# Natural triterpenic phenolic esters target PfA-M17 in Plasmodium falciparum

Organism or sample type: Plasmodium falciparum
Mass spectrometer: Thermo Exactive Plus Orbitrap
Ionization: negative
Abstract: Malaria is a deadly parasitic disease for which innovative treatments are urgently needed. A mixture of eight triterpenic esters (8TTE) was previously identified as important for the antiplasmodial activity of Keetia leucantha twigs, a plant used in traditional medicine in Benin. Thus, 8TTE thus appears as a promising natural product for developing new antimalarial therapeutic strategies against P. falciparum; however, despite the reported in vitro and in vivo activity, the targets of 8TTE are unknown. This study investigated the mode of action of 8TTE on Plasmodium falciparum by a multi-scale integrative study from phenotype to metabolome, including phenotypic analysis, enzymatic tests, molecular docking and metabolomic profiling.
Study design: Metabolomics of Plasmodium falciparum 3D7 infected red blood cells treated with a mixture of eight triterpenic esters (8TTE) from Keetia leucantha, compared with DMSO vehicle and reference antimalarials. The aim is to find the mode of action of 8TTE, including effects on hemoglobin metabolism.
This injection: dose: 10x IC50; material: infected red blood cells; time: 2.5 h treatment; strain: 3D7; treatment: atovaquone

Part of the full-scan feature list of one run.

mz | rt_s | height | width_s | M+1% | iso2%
115.040 | 624 | 1.0e6 | 14 | 6 | -
274.202 | 624 | 9.9e5 | 36 | - | -
242.175 | 624 | 7.9e5 | 23 | - | -
390.285 | 624 | 6.3e5 | 31 | - | -
275.201 | 624 | 1.2e6 | 32 | - | -
145.050 | 625 | 1.3e6 | 7 | 8 | -
148.007 | 625 | 1.2e6 | 6 | 5 | 5
442.193 | 626 | 7.4e5 | 6 | 19 | -
369.021 | 627 | 1.2e6 | 3 | 12 | -
445.015 | 627 | 6.4e5 | 3 | 11 | -
695.085 | 628 | 1.5e6 | 3 | 22 | 5
710.096 | 628 | 8.8e5 | 3 | 19 | -
141.092 | 628 | 7.7e5 | 81 | - | -
665.103 | 629 | 1.1e6 | 4 | 20 | -
259.129 | 629 | 2.1e6 | 5 | 13 | -
289.212 | 629 | 1.4e6 | 24 | 14 | -
229.011 | 629 | 1.2e6 | 5 | 6 | -
540.205 | 629 | 1.1e6 | 5 | 21 | -
158.025 | 630 | 5.0e6 | 5 | 11 | -
345.238 | 630 | 2.5e6 | 5 | 19 | -
339.039 | 630 | 2.2e6 | 6 | 10 | -
343.040 | 630 | 2.1e6 | 5 | 8 | -
294.254 | 630 | 1.7e6 | 5 | 20 | -
212.129 | 630 | 1.1e6 | 4 | 12 | -
359.291 | 630 | 1.0e6 | 5 | 21 | -
237.091 | 630 | 1.0e6 | 5 | 9 | -
290.196 | 630 | 1.0e6 | 5 | 16 | -
523.082 | 630 | 9.9e5 | 3 | 12 | -
136.076 | 630 | 9.8e5 | 4 | 8 | -
285.218 | 630 | 9.2e5 | 5 | 15 | -
344.243 | 630 | 8.8e5 | 5 | 17 | 55
240.160 | 630 | 7.8e5 | 5 | 14 | -
210.149 | 630 | 7.6e5 | 6 | 11 | -
579.102 | 630 | 5.7e5 | 4 | 14 | -
254.176 | 630 | 5.7e5 | 5 | 12 | -
128.951 | 630 | 5.6e5 | 4 | - | -
285.254 | 630 | 5.5e5 | 5 | 16 | -
321.194 | 631 | 1.7e6 | 6 | 16 | 30
172.900 | 631 | 1.1e6 | 6 | - | -
174.898 | 631 | 9.7e5 | 6 | - | -
